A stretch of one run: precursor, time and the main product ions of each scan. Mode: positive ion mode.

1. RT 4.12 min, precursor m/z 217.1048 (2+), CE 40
55.9351 | 135 / 56.9430 | 75 / 62.3626 | 61 / 70.9585 | 64 / 72.9379 | 57 / 90.9483 | 79 / 96.9378 | 87 / 99.0445 | 65 / 102.9478 | 84 / 105.0338 | 95 / 114.9481 | 112 / 114.9845 | 268 / 130.9795 | 368 / 132.9594 | 88 / 132.9946 | 104 / 138.9944 | 252 / 140.9641 | 106 / 148.9899 | 98 / 158.9744 | 999 / 159.9461 | 104 / 160.9172 | 81 / 170.9144 | 128 / 172.9909 | 101 / 173.9980 | 97 / 176.9847 | 513 / 177.9570 | 246 / 183.9126 | 568 / 186.9696 | 115 / 188.9253 | 278 / 199.9439 | 137 / 201.9225 | 246 / 202.9645 | 395 / 203.9385 | 66 / 217.1059 | 552 / 219.9337 | 60 / 220.9054 | 61

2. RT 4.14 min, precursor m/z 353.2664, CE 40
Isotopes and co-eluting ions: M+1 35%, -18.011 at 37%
81.9094 | 230 / 157.8329 | 242 / 215.1742 | 999 / 215.2238 | 463 / 215.2557 | 434 / 263.9477 | 276 / 300.9552 | 372 / 353.2664 | 971

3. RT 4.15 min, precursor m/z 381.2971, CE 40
163.8750 | 189 / 214.8170 | 887 / 214.8550 | 499 / 214.8980 | 253 / 300.9529 | 238 / 381.2962 | 999

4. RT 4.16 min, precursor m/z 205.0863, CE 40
58.0658 | 999 / 190.9964 | 40

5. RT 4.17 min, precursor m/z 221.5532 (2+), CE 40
58.0659 | 999 / 74.0608 | 42 / 104.1075 | 61 / 148.0758 | 56 / 158.0605 | 55 / 160.0757 | 63 / 175.0870 | 91 / 214.4139 | 71

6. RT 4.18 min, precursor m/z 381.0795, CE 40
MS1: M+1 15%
216.8910 | 710 / 216.9180 | 696 / 300.9750 | 383 / 381.0788 | 999

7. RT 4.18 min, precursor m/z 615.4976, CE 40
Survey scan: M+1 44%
300.9444 | 256 / 300.9839 | 278 / 476.5577 | 130 / 615.4950 | 999

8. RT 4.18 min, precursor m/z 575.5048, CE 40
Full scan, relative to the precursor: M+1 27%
57.0705 | 302 / 67.0548 | 381 / 69.0703 | 207 / 81.0704 | 191 / 95.0856 | 267 / 124.8572 | 211 / 131.1002 | 180 / 156.1187 | 210 / 258.8620 | 225 / 300.9515 | 544 / 575.4998 | 999

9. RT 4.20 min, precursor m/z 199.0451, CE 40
74.0971 | 45 / 95.0496 | 196 / 123.0442 | 148 / 125.0234 | 90 / 140.0466 | 999 / 155.0702 | 269 / 159.0132 | 61 / 181.0495 | 62

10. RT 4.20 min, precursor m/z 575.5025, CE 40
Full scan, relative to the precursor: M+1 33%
67.0549 | 273 / 81.0706 | 369 / 121.9033 | 280 / 300.9626 | 529 / 382.7613 | 279 / 565.4268 | 242 / 568.9332 | 313 / 575.5013 | 999

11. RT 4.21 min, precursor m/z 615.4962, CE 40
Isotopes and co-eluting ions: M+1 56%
74.9962 | 115 / 216.2638 | 848 / 300.9644 | 201 / 615.4972 | 999

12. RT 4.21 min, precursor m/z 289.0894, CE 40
55.9351 | 176 / 57.0707 | 446 / 90.9772 | 249 / 137.0257 | 91 / 142.0858 | 89 / 157.1795 | 103 / 171.1382 | 596 / 174.0389 | 591 / 213.7673 | 577 / 213.7932 | 999 / 220.9346 | 103 / 273.9713 | 103 / 289.0897 | 742

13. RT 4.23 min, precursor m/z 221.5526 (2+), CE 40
58.0659 | 999 / 74.0607 | 45 / 90.9481 | 40 / 104.1076 | 63 / 148.0758 | 61 / 158.0603 | 53 / 160.0755 | 67 / 175.0873 | 98 / 214.9254 | 90

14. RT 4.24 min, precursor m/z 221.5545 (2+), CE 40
58.0659 | 999 / 104.1073 | 75 / 148.0760 | 52 / 158.0603 | 61 / 160.0759 | 65 / 175.0872 | 102 / 216.5372 | 58

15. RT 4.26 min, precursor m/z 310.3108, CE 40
55.9351 | 191 / 69.0706 | 201 / 190.2429 | 143 / 208.8842 | 387 / 215.8335 | 180 / 215.8666 | 506 / 215.9124 | 136 / 219.8707 | 494 / 226.8948 | 221 / 236.8783 | 310 / 253.8815 | 229 / 254.8872 | 194 / 259.8639 | 276 / 275.2730 | 168 / 292.1487 | 143 / 300.9528 | 203 / 307.0176 | 145 / 310.3094 | 999

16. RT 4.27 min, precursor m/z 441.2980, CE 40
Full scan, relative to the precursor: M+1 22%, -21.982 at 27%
55.6501 | 109 / 62.3758 | 167 / 68.4795 | 123 / 79.1180 | 118 / 95.2921 | 120 / 189.4338 | 178 / 216.5348 | 223 / 216.5597 | 999 / 300.9687 | 384 / 337.8062 | 143 / 441.2954 | 972

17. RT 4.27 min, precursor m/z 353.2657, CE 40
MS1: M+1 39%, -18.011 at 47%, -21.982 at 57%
216.9474 | 999 / 247.1475 | 138 / 300.9521 | 243 / 353.2656 | 490

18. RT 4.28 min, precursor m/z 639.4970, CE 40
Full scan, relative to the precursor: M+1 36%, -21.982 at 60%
58.9843 | 127 / 58.9878 | 125 / 89.9181 | 152 / 151.0773 | 136 / 154.9539 | 147 / 216.0819 | 431 / 216.1082 | 999 / 300.9512 | 311 / 300.9853 | 192 / 639.4953 | 648

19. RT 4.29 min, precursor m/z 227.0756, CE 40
55.9351 | 322 / 90.9769 | 70 / 130.9818 | 119 / 144.9972 | 124 / 167.0701 | 56 / 168.9252 | 94 / 169.9327 | 69 / 181.9336 | 43 / 183.9121 | 999 / 185.0291 | 102 / 185.9276 | 66 / 186.9355 | 47 / 187.0441 | 58 / 196.9208 | 88 / 201.9226 | 517 / 203.9398 | 93 / 209.9280 | 61 / 213.9221 | 118 / 219.9334 | 141

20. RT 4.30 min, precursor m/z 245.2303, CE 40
55.9351 | 354 / 59.0318 | 131 / 61.0111 | 71 / 69.0705 | 63 / 73.0473 | 88 / 75.0262 | 55 / 77.0424 | 87 / 90.9481 | 77 / 91.0580 | 113 / 93.0368 | 72 / 100.0757 | 52 / 105.0727 | 77 / 132.9578 | 52 / 168.9256 | 80 / 169.9331 | 73 / 183.9123 | 999 / 185.9284 | 89 / 186.9355 | 111 / 188.9478 | 91 / 201.9229 | 358 / 202.9637 | 215 / 203.9396 | 115 / 209.9266 | 82 / 213.9229 | 380 / 213.9588 | 63 / 216.8913 | 84 / 216.9799 | 50 / 217.9530 | 74 / 218.8693 | 90 / 219.9323 | 103 / 220.8832 | 95 / 227.9386 | 608 / 229.9186 | 71 / 231.9338 | 109 / 231.9709 | 59 / 245.2274 | 372

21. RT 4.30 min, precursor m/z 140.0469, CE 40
64.0081 | 308 / 125.0235 | 999 / 130.9826 | 501 / 140.0469 | 877

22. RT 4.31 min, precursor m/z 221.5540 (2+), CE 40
58.0659 | 999 / 74.0607 | 40 / 104.1073 | 67 / 130.0655 | 43 / 148.0756 | 76 / 158.0601 | 73 / 160.0757 | 64 / 175.0871 | 137 / 217.2643 | 52

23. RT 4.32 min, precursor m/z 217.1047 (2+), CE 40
55.9351 | 123 / 62.3623 | 62 / 72.9378 | 60 / 84.9603 | 61 / 96.9378 | 69 / 99.0443 | 91 / 102.9481 | 93 / 105.0335 | 97 / 114.9480 | 73 / 114.9844 | 253 / 130.9792 | 288 / 138.9949 | 240 / 140.9637 | 74 / 148.9896 | 111 / 158.9743 | 999 / 159.9460 | 77 / 160.9171 | 77 / 170.9138 | 112 / 172.9903 | 151 / 173.9983 | 117 / 174.9687 | 58 / 175.9035 | 66 / 176.9847 | 385 / 177.9568 | 295 / 183.9123 | 524 / 186.9691 | 126 / 188.9248 | 184 / 188.9849 | 58 / 199.9436 | 111 / 201.9222 | 269 / 202.9639 | 397 / 203.0170 | 114 / 203.9390 | 63 / 217.1055 | 538 / 219.9333 | 62 / 300.9754 | 76

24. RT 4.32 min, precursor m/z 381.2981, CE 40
77.1031 | 207 / 79.9222 | 251 / 95.9083 | 222 / 149.9842 | 202 / 151.0279 | 238 / 201.9991 | 237 / 214.7624 | 229 / 214.8023 | 725 / 214.8422 | 773 / 214.8872 | 226 / 300.9460 | 273 / 318.2480 | 224 / 373.3719 | 259 / 381.2959 | 999

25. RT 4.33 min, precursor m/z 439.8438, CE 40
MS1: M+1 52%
77.0007 | 164 / 214.1599 | 226 / 214.1941 | 623 / 214.2349 | 999 / 300.9758 | 328 / 336.8045 | 200 / 439.8422 | 258

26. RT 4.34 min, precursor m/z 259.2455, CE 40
54.8906 | 85 / 55.9351 | 331 / 59.0320 | 563 / 61.0111 | 190 / 72.9378 | 212 / 73.0473 | 258 / 75.0266 | 383 / 77.0422 | 401 / 84.0450 | 99 / 84.9600 | 165 / 91.0576 | 391 / 93.0368 | 407 / 105.0731 | 159 / 108.9574 | 103 / 127.0511 | 103 / 183.9129 | 573 / 188.8964 | 213 / 190.2376 | 93 / 201.9226 | 195 / 202.9128 | 519 / 203.9385 | 98 / 208.8836 | 175 / 213.9241 | 100 / 216.8927 | 142 / 218.8687 | 153 / 219.9319 | 86 / 220.9226 | 140 / 227.9383 | 326 / 230.9058 | 101 / 230.9308 | 143 / 236.8774 | 145 / 245.2296 | 999 / 248.9416 | 204

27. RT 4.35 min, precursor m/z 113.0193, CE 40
54.2540 | 790 / 62.3683 | 868 / 97.8005 | 950 / 113.0189 | 999

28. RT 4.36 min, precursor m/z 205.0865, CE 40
58.0659 | 999 / 190.9970 | 44

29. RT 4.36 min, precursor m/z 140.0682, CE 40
113.1138 | 304 / 116.9662 | 419 / 125.0235 | 999

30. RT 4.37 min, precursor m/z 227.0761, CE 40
55.9351 | 345 / 90.9769 | 74 / 130.9816 | 114 / 144.9975 | 140 / 167.0699 | 79 / 168.9242 | 86 / 169.9332 | 68 / 181.9331 | 42 / 183.9120 | 999 / 185.0285 | 112 / 185.9290 | 73 / 186.9355 | 46 / 187.0442 | 42 / 196.9195 | 66 / 201.9226 | 503 / 203.9387 | 101 / 209.9276 | 74 / 213.9220 | 96 / 216.8416 | 77 / 219.9330 | 120

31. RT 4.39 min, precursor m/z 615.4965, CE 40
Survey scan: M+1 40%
104.0037 | 95 / 216.2724 | 999 / 242.7280 | 96 / 300.9496 | 209 / 300.9843 | 126 / 466.7961 | 102 / 615.4947 | 654

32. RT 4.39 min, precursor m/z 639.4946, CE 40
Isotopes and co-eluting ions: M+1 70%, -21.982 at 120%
56.9369 | 187 / 193.8265 | 147 / 228.2623 | 186 / 300.9709 | 320 / 349.2920 | 172 / 515.6901 | 149 / 639.4987 | 999

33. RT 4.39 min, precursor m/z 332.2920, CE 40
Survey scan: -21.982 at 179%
64.9968 | 465 / 265.8579 | 470 / 300.9541 | 999 / 303.2570 | 483 / 309.8292 | 550 / 332.2938 | 727

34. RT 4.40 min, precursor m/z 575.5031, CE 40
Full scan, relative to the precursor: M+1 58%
67.0551 | 298 / 116.9060 | 241 / 175.1429 | 308 / 289.2631 | 274 / 301.0010 | 281 / 440.4795 | 288 / 575.5058 | 999

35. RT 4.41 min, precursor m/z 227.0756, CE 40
55.9351 | 322 / 90.9773 | 99 / 130.9821 | 96 / 144.9975 | 124 / 167.0705 | 75 / 168.9252 | 75 / 169.9327 | 75 / 181.9331 | 54 / 183.9122 | 999 / 184.9694 | 44 / 185.0287 | 97 / 185.9284 | 64 / 186.9361 | 46 / 187.0455 | 63 / 196.9201 | 60 / 201.9229 | 523 / 203.9390 | 93 / 209.9291 | 81 / 212.9654 | 47 / 213.9222 | 107 / 219.9337 | 107

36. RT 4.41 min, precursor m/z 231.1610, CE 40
55.9352 | 292 / 70.0659 | 122 / 71.0687 | 47 / 84.9603 | 142 / 96.9374 | 45 / 143.0899 | 82 / 144.0919 | 57 / 158.9750 | 150 / 168.9254 | 103 / 169.9324 | 68 / 170.9145 | 60 / 177.9574 | 55 / 183.9122 | 759 / 185.9290 | 112 / 186.9360 | 80 / 188.9259 | 94 / 199.9451 | 93 / 201.9233 | 353 / 203.9397 | 156 / 213.9224 | 392 / 213.9594 | 74 / 217.9545 | 274 / 217.9891 | 137 / 219.9326 | 96 / 220.8842 | 99 / 231.1600 | 999

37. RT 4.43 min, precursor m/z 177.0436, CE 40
55.9352 | 119 / 56.9430 | 254 / 59.0499 | 64 / 70.9586 | 260 / 72.9378 | 196 / 74.9534 | 91 / 84.9603 | 122 / 88.9690 | 87 / 90.9482 | 156 / 100.9688 | 62 / 102.9484 | 60 / 105.9351 | 106 / 114.9843 | 490 / 116.9637 | 75 / 117.0337 | 43 / 118.9429 | 79 / 123.9455 | 61 / 130.9791 | 999 / 131.0016 | 51 / 132.9587 | 41 / 132.9948 | 274 / 145.0279 | 58 / 148.9897 | 402 / 149.0110 | 83 / 158.9741 | 178 / 159.9458 | 44

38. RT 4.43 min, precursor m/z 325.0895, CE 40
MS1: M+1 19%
56.9218 | 133 / 84.9603 | 170 / 217.2513 | 999 / 223.0768 | 216 / 300.9591 | 434 / 325.0931 | 934

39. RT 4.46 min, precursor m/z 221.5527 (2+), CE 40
58.0659 | 999 / 104.1075 | 52 / 130.0653 | 80 / 132.0443 | 48 / 148.0757 | 65 / 157.0763 | 65 / 158.0602 | 141 / 160.0757 | 57 / 175.0870 | 225 / 203.0821 | 53

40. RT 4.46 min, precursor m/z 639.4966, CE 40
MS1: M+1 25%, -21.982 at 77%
59.0672 | 150 / 300.9495 | 301 / 301.0049 | 172 / 610.6622 | 142 / 639.4973 | 999

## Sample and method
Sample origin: Triticum aestivum
Acquired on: Thermo Q Exactive HF-X Orbitrap
This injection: method: positive polarity, C18; strain: Zhengmai 7698; extract: 80% methanol; material: grain; cultivar: ZM7698; sample source: wheat grains
Project: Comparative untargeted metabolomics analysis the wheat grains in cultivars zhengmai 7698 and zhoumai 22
